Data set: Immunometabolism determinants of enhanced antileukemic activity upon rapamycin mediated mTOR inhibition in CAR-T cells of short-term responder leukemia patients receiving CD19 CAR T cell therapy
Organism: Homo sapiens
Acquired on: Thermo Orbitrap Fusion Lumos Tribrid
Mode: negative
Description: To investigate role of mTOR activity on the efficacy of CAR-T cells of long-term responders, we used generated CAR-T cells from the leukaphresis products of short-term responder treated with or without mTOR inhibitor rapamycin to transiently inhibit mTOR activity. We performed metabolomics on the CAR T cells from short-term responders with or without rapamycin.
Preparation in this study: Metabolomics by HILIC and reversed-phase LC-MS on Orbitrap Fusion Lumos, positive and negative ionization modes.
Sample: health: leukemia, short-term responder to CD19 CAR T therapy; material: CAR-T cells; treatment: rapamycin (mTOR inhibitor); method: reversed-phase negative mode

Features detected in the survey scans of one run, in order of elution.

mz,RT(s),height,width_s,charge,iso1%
409.0113,813,6.5e5,55,-,-
413.0244,813,5.8e5,98,-,-
400.9862,813,3.9e5,54,-,-
459.2028,813,3.6e5,3,-,-
531.0462,813,3.5e5,53,-,-
249.1496,813,2.8e5,3,-,-
425.0051,814,6.7e5,52,-,-
459.0085,814,6.1e5,67,-,-
445.0309,814,5.4e5,100,-,-
445.0487,814,2.7e5,48,-,-
311.1866,814,2.2e5,2,-,-
557.0622,814,1.9e5,6,-,-
493.0301,814,5.4e5,50,-,-
455.0335,814,3.4e5,57,-,-
491.0534,814,2.3e5,56,-,-
357.0359,814,2.1e5,64,-,-
360.9918,815,6.0e5,50,-,-
453.0362,815,4.0e5,43,-,-
235.0976,815,2.6e5,2,-,-
457.0490,815,1.9e5,6,-,-
549.0371,815,4.2e5,57,-,-
461.0431,815,4.0e5,67,-,-
563.0531,815,2.2e5,10,-,-
459.0271,816,5.2e5,62,-,-
352.9855,816,4.8e5,60,-,-
263.1652,816,4.5e5,3,-,-
263.1288,816,3.3e5,2,-,-
329.2335,816,2.5e5,15,-,-
340.9849,817,5.6e5,30,-,-
477.0369,817,4.4e5,87,-,-
463.0394,817,4.2e5,49,-,-
356.9791,817,3.5e5,27,-,-
371.0659,817,4.7e5,6,-,-
481.0493,817,3.0e5,52,-,-
315.2542,817,2.5e5,4,-,-
295.0185,817,1.9e5,5,-,-
332.9789,818,1.8e5,3,-,-
432.9924,818,6.9e5,45,-,-
495.0454,818,3.7e5,51,-,-
619.0210,818,2.3e5,6,-,-
404.9988,819,6.2e5,60,-,-
488.9986,819,6.1e5,49,-,-
461.0240,819,6.0e5,62,-,-
441.0179,819,5.8e5,63,-,-
513.0359,819,5.5e5,55,-,-
567.0271,819,5.0e5,55,-,-
491.0333,819,5.0e5,59,-,-
483.0272,819,4.9e5,71,-,-
727.0779,819,4.6e5,3,-,-
412.9863,819,3.9e5,48,-,-
521.0428,819,3.8e5,57,-,-
523.0397,819,3.5e5,57,-,-
448.9863,819,3.5e5,60,-,-
473.0428,819,3.5e5,50,-,-
465.0547,819,3.3e5,66,-,-
497.0427,819,3.1e5,53,-,-
645.1194,819,3.0e5,3,-,-
575.0530,819,3.0e5,55,-,-
368.9792,819,2.9e5,38,-,-
519.0464,819,2.5e5,15,-,-
438.9830,819,2.4e5,24,-,-
320.9790,819,2.4e5,27,-,-
587.0346,819,2.3e5,6,-,-
605.0254,819,2.3e5,6,-,-
818.5542,819,2.2e5,6,-,-
261.0156,819,1.9e5,4,-,-
383.0509,819,1.7e5,4,-,-
427.0206,819,6.5e5,63,-,-
491.0145,819,6.1e5,59,-,-
481.0298,819,6.0e5,57,-,-
442.9958,819,4.3e5,64,-,-
524.9985,819,3.7e5,58,-,-
553.0496,819,2.9e5,55,-,-
507.0645,819,1.9e5,3,-,-
428.9803,819,1.9e5,5,-,-
493.0492,820,3.5e5,59,-,-
487.0398,820,3.2e5,53,-,-
541.0501,820,3.2e5,90,-,-
447.0642,820,2.4e5,26,-,-
405.0358,820,1.8e5,6,-,-
243.1601,820,1.8e5,17,-,-
499.0205,821,6.4e5,70,-,-
516.9924,821,2.4e5,35,-,-
641.0450,821,1.8e5,5,-,-
473.2822,821,5.2e5,66,-,-
571.0401,821,3.8e5,57,-,-
509.0432,821,3.6e5,100,-,-
485.0429,821,2.9e5,50,-,-
555.0460,821,2.6e5,37,-,-
621.0377,821,2.5e5,7,-,-
474.9828,821,2.2e5,22,-,-
802.5603,821,2.0e5,4,-,-
178.9931,821,1.8e5,5,-,-
311.2230,822,5.9e5,13,-,-
206.9883,822,1.7e5,4,-,-
464.9985,822,6.3e5,52,-,-
505.0307,822,4.5e5,63,-,-
535.0398,822,3.4e5,48,-,-
273.1342,822,2.2e5,6,-,-
457.0111,823,6.8e5,57,-,-
471.0267,823,5.3e5,56,-,-
299.2230,823,4.6e5,5,-,-
506.9889,823,3.1e5,49,-,-
659.0354,823,2.1e5,10,-,-
557.0622,823,2.0e5,6,-,-
497.0608,824,3.1e5,52,-,-
414.9833,824,2.4e5,12,-,-
524.2784,824,2.1e5,12,-,-
176.9978,824,2.0e5,8,-,-
428.9803,824,1.9e5,7,-,-
473.0240,825,5.1e5,63,-,-
503.0335,825,3.8e5,57,-,-
492.9926,825,3.0e5,68,-,-
603.0473,825,2.5e5,6,-,-
378.9832,825,1.7e5,6,-,-
485.0045,825,6.8e5,49,-,-
489.0174,825,6.0e5,55,-,-
487.0016,825,4.8e5,66,-,-
450.9829,825,2.7e5,37,-,-
631.0408,825,2.4e5,14,-,-
517.0486,825,2.1e5,14,-,-
218.9883,825,2.0e5,14,-,-
479.0144,826,6.7e5,63,-,-
451.0206,826,6.5e5,58,-,-
469.0110,826,6.5e5,61,-,-
509.0238,826,5.8e5,62,-,-
529.0109,826,5.5e5,57,-,-
475.0016,826,5.2e5,61,-,-
545.0047,826,5.1e5,54,-,-
563.0330,826,4.0e5,64,-,-
515.0513,826,3.8e5,69,-,-
277.1443,826,3.8e5,5,-,-
565.0305,826,3.3e5,74,-,-
282.0982,826,2.7e5,3,-,-
266.9869,826,2.4e5,12,-,-
776.5456,826,2.2e5,4,-,-
523.0592,826,1.6e5,3,-,-
511.0204,826,6.8e5,51,-,-
497.0048,826,6.3e5,50,-,-
499.0400,826,5.1e5,55,-,-
585.0178,826,4.5e5,57,-,-
515.0331,826,4.2e5,59,-,-
609.0385,826,2.2e5,6,-,-
529.0671,826,2.2e5,9,-,-
215.0924,826,2.1e5,15,-,-
457.0489,826,2.0e5,8,-,-
178.9933,826,1.8e5,6,-,-
543.0273,827,4.4e5,67,-,-
315.2543,827,4.2e5,5,-,-
470.9887,827,4.0e5,43,-,-
525.0554,827,3.1e5,58,-,-
494.9889,827,2.6e5,47,-,-
597.0562,827,2.2e5,3,-,-
507.0078,828,5.9e5,54,-,-
460.9864,828,2.7e5,40,-,-
802.5604,828,2.2e5,3,-,-
589.0307,828,3.7e5,48,-,-
686.3319,829,2.8e5,4,-,-
647.0153,829,2.3e5,4,-,-
529.0487,829,2.0e5,4,-,-
501.0176,829,5.5e5,62,-,-
545.0427,829,3.7e5,63,-,-
621.0374,829,2.6e5,16,-,-
545.0621,829,2.2e5,10,-,-
477.0548,829,1.9e5,4,-,-
454.9954,830,4.5e5,57,-,-
275.1651,830,4.1e5,3,-,-
599.0344,830,3.5e5,75,-,-
605.0438,830,2.6e5,7,-,-
462.9827,830,2.1e5,13,-,-
527.0517,831,2.9e5,44,-,-
597.0558,831,1.9e5,2,-,-
607.0215,831,2.8e5,129,-,-
517.0108,832,6.0e5,56,-,-
531.0267,832,6.0e5,58,-,-
525.0363,832,4.0e5,57,-,-
482.9889,832,3.7e5,50,-,-
649.0312,832,2.8e5,9,-,-
547.0404,832,2.7e5,79,-,-
603.0473,832,2.1e5,6,-,-
205.0092,832,2.0e5,8,-,-
521.0238,833,4.5e5,54,-,-
587.0341,833,2.7e5,21,-,-
625.0499,833,2.3e5,16,-,-
277.0092,833,1.9e5,6,-,-
176.9978,833,1.7e5,4,-,-
561.0172,833,4.7e5,57,-,-
533.0237,833,4.6e5,53,-,-
537.0374,833,2.9e5,84,-,-
581.0051,833,2.6e5,40,-,-
518.9890,833,2.4e5,21,-,-
541.0303,834,4.9e5,55,-,-
523.0209,834,4.9e5,62,-,-
539.0147,834,4.1e5,66,-,-
555.0276,834,3.7e5,74,-,-
593.0240,834,3.3e5,44,-,-
613.0299,834,3.0e5,24,-,-
569.0435,834,2.4e5,7,-,-
291.1603,834,4.6e5,3,-,-
502.9951,834,4.3e5,41,-,-
514.9951,834,3.9e5,50,-,-
553.0306,834,3.5e5,69,-,-
581.0437,834,3.4e5,59,-,-
315.2543,835,2.7e5,4,-,-
625.0295,835,2.1e5,3,-,-
571.0013,835,3.2e5,54,-,-
607.0405,835,2.0e5,7,-,-
589.0113,836,2.7e5,7,-,-
378.9825,836,2.1e5,10,-,-
623.0336,837,2.6e5,10,-,-
569.0043,837,2.3e5,16,-,-
667.0209,837,1.9e5,4,-,-
549.0172,837,6.1e5,57,-,-
535.0013,837,4.5e5,54,-,-
557.0048,837,3.3e5,76,-,-
560.9980,837,2.7e5,21,-,-
595.0012,837,2.4e5,12,-,-
539.0523,837,1.9e5,7,-,-
422.9897,838,3.3e5,59,-,-
597.0555,838,2.5e5,40,-,-
581.0235,838,4.2e5,54,-,-
583.0204,838,2.7e5,31,-,-
528.9920,838,2.1e5,13,-,-
526.2932,838,2.0e5,8,-,-
559.0205,839,4.7e5,51,-,-
325.2386,839,3.9e5,7,-,-
603.0080,839,3.3e5,56,-,-
331.9291,839,3.2e5,4,-,-
583.0012,839,3.2e5,48,-,-
333.9261,839,3.1e5,4,-,-
625.0501,839,2.6e5,29,-,-
635.0144,839,2.6e5,21,-,-
530.9888,839,2.2e5,8,-,-
538.9954,839,3.0e5,52,-,-
603.0275,839,2.9e5,23,-,-
699.0277,839,2.9e5,6,-,-
585.0371,839,2.6e5,26,-,-
152.9969,839,2.6e5,6,-,-
529.0670,839,2.5e5,19,-,-
649.0312,839,2.5e5,9,-,-
591.0473,839,2.1e5,3,-,-
613.0504,839,2.0e5,7,-,-
567.0073,840,4.6e5,43,-,-
609.0172,840,3.2e5,60,-,-
507.0456,840,2.9e5,45,-,-
557.0619,840,2.2e5,10,-,-
526.9952,840,3.5e5,63,-,-
277.1443,841,3.0e5,4,-,-
306.9824,841,2.1e5,15,-,-
559.0014,842,3.3e5,58,-,-
518.9888,842,2.6e5,24,-,-
266.9869,842,2.3e5,21,-,-
271.2277,842,5.6e5,10,-,-
579.0075,842,3.1e5,67,-,-
550.9951,842,2.9e5,80,-,-
414.9827,842,2.2e5,11,-,-
547.0013,843,4.6e5,45,-,-
519.0079,843,4.3e5,64,-,-
571.0207,843,3.8e5,59,-,-
575.0337,843,3.2e5,69,-,-
563.0528,843,3.1e5,31,-,-
725.0421,843,2.6e5,9,-,-
627.0076,843,2.0e5,6,-,-
605.0434,843,1.9e5,5,-,-
145.0506,843,1.9e5,4,-,-
283.1913,843,3.9e5,4,-,-
547.0581,843,3.4e5,86,-,-
591.0274,843,3.3e5,65,-,-
572.9979,843,2.9e5,67,-,-
647.0513,843,2.5e5,23,-,-
197.0031,843,2.0e5,4,-,-
552.9916,843,1.9e5,3,-,-
679.0567,843,1.8e5,7,-,-
619.0205,844,4.4e5,46,-,-
573.0369,844,3.4e5,53,-,-
216.8537,844,3.0e5,113,-,-
472.9855,844,2.0e5,14,-,-
625.0306,844,2.0e5,7,-,-
171.0663,844,1.9e5,4,-,-
340.9850,844,1.8e5,5,-,-
568.2655,844,3.5e5,3,-,-
611.0136,844,2.4e5,24,-,-
331.0199,844,2.1e5,5,-,-
317.1606,844,1.7e5,3,-,-
285.2070,845,7.0e5,6,-,-
299.2229,845,2.7e5,5,-,-
390.9829,845,2.6e5,58,-,-
595.0400,845,2.6e5,40,-,-
593.0043,845,2.3e5,7,-,-
589.0111,845,2.9e5,39,-,-
743.0329,845,2.1e5,4,-,-
591.0080,846,2.6e5,43,-,-
427.0394,846,2.1e5,9,-,-
143.0714,846,1.9e5,8,-,-
426.9828,847,2.4e5,31,-,-
623.0335,847,3.2e5,22,-,-
131.0350,847,1.8e5,10,-,-
118.9268,848,3.6e5,76,-,-
599.0139,848,3.4e5,31,-,-
641.0239,848,3.0e5,22,-,-
536.9984,848,2.6e5,53,-,-
667.0210,848,2.0e5,9,-,-
645.0361,848,1.9e5,5,-,-
617.0041,849,2.3e5,10,-,-
243.1601,849,2.0e5,9,-,-
665.0424,849,2.7e5,32,-,-
605.0435,849,1.9e5,6,-,-
707.0512,849,1.8e5,6,-,-
647.0149,851,3.0e5,23,-,-
679.0207,851,2.8e5,29,-,-
711.0273,851,2.5e5,33,-,-
584.9975,851,2.4e5,31,-,-
383.2802,851,4.9e5,7,-,-
540.9919,851,2.8e5,43,-,-
484.9858,851,2.3e5,31,-,-
340.9852,851,2.0e5,8,-,-
617.0246,852,3.5e5,63,-,-
637.0107,852,3.2e5,42,-,-
269.2121,852,2.9e5,9,-,-
504.9921,852,2.8e5,61,-,-
621.0172,852,2.6e5,13,-,-
605.0244,852,2.5e5,27,-,-
663.0259,852,2.3e5,12,-,-
508.9852,852,2.1e5,7,-,-
591.0470,852,2.0e5,10,-,-
364.9858,852,2.0e5,23,-,-
297.1531,852,6.8e5,35,-,-
551.0143,852,3.9e5,53,-,-
285.1692,852,2.6e5,2,-,-
673.0298,852,2.6e5,6,-,-
725.0424,853,2.3e5,12,-,-
683.0326,853,2.9e5,41,-,-
613.0302,854,3.0e5,10,-,-
290.9381,854,2.9e5,3,-,-
679.0563,854,2.2e5,3,-,-
528.9921,854,2.1e5,26,-,-
270.9812,854,1.9e5,5,-,-
609.0376,855,2.8e5,5,-,-
223.0284,856,4.1e5,13,-,-
118.9266,856,3.2e5,3,-,-
569.0039,856,2.3e5,34,-,-
450.9833,856,1.8e5,5,-,-
647.0517,856,2.7e5,10,-,-
265.0101,856,1.8e5,3,-,-
171.0663,856,1.7e5,6,-,-
355.2854,857,3.5e5,8,-,-
552.2732,857,4.0e5,3,-,-
516.9922,857,2.9e5,29,-,-
508.9850,857,2.3e5,4,-,-
552.9917,857,1.9e5,4,-,-
194.9058,858,2.2e5,27,-,-
118.9266,858,3.3e5,6,-,-
229.0093,858,1.9e5,3,-,-
260.9162,858,1.7e5,6,-,-
343.1401,859,2.5e5,69,-,-
605.0043,859,2.4e5,37,-,-
659.0145,859,2.2e5,7,-,-
627.0278,859,2.0e5,5,-,-
391.0204,859,1.8e5,4,-,-
443.0333,859,1.8e5,6,-,-
192.9894,859,1.7e5,11,-,-
389.0226,859,1.7e5,25,-,-
776.5463,860,3.4e5,81,-,-
603.0275,860,2.8e5,7,-,-
697.0481,860,2.4e5,6,-,-
747.5657,860,6.8e5,81,-,-
826.5603,860,5.5e5,75,-,-
853.5789,860,2.6e5,61,-,-
669.0171,860,2.3e5,4,-,-
593.0048,860,2.0e5,16,-,-
375.0264,860,1.7e5,2,-,-
548.9984,861,2.8e5,84,-,-
502.2939,861,2.7e5,3,-,-
803.5640,861,2.0e5,9,-,-
241.1081,861,1.8e5,6,-,-
701.0244,861,1.7e5,6,-,-
306.9826,861,1.6e5,3,-,-
557.0430,861,1.6e5,5,-,-
625.0301,861,1.7e5,4,-,-
297.2437,862,5.9e5,6,-,-
745.5520,862,3.9e5,90,-,-
583.0205,862,2.3e5,7,-,-
621.0372,862,2.1e5,30,-,-
631.0410,862,1.7e5,11,-,-
266.1511,862,1.6e5,5,-,-
371.2801,863,4.4e5,7,-,-
748.5689,863,3.3e5,76,-,-
607.0408,863,1.6e5,4,-,-
340.9852,864,1.8e5,8,-,-
102.9335,864,1.5e5,5,-,-
743.0328,864,1.9e5,10,-,-
424.9867,864,1.9e5,9,-,-
649.0314,864,1.8e5,8,-,-
746.5548,864,1.8e5,7,-,-
588.3311,865,3.1e5,6,-,-
526.2939,865,3.1e5,3,-,-
581.0046,865,2.4e5,48,-,-
832.6002,865,2.2e5,44,-,-
777.5498,865,1.7e5,5,-,-
129.9363,866,2.7e5,59,-,-
